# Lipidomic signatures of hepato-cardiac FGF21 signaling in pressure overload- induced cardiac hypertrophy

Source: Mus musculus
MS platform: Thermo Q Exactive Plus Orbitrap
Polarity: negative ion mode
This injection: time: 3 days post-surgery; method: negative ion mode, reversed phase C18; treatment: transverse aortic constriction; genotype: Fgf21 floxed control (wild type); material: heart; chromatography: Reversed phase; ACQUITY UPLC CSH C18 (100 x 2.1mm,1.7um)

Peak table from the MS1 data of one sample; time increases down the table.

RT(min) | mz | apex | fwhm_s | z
0.10 | 192.928 | 2.2e5 | 5 | -
0.52 | 163.896 | 2.2e5 | 9 | -
0.52 | 297.869 | 1.9e5 | 9 | -
0.55 | 248.973 | 2.0e5 | 8 | -
0.55 | 183.005 | 1.6e5 | 10 | -
0.55 | 165.018 | 7.0e4 | 9 | -
0.55 | 221.004 | 6.6e4 | 6 | -
0.58 | 515.017 | 2.8e5 | 9 | -
0.58 | 215.092 | 9.8e4 | 8 | -
0.58 | 173.044 | 9.8e4 | 8 | -
0.58 | 185.081 | 9.6e4 | 10 | -
0.58 | 227.092 | 9.3e4 | 9 | -
0.58 | 229.108 | 6.9e4 | 11 | -
0.58 | 417.018 | 6.8e4 | 9 | -
0.58 | 217.107 | 5.9e4 | 11 | -
0.61 | 171.065 | 2.6e5 | 7 | -
0.61 | 171.946 | 2.1e5 | 10 | -
0.61 | 244.964 | 1.1e5 | 5 | -
0.61 | 201.112 | 9.7e4 | 10 | -
0.61 | 211.097 | 8.9e4 | 5 | -
0.61 | 276.954 | 8.0e4 | 6 | -
0.61 | 169.086 | 6.6e4 | 12 | -
0.61 | 215.128 | 6.2e4 | 6 | -
0.65 | 306.910 | 2.0e5 | 11 | -
0.65 | 242.906 | 1.8e5 | 11 | -
0.65 | 160.891 | 1.5e5 | 18 | -
0.65 | 242.176 | 1.5e5 | 10 | -
0.65 | 159.893 | 1.3e5 | 16 | -
0.65 | 156.894 | 1.3e5 | 15 | -
0.65 | 221.081 | 1.1e5 | 5 | -
0.65 | 288.937 | 9.2e4 | 11 | -
0.65 | 178.977 | 8.3e4 | 18 | -
0.65 | 161.893 | 7.9e4 | 15 | -
0.65 | 201.940 | 7.7e4 | 17 | -
0.65 | 158.892 | 7.3e4 | 12 | -
0.65 | 500.920 | 6.3e4 | 4 | -
0.67 | 297.878 | 1.7e5 | 8 | -
0.67 | 421.885 | 1.2e5 | 13 | -
0.67 | 152.034 | 1.2e5 | 5 | -
0.67 | 263.917 | 1.0e5 | 9 | -
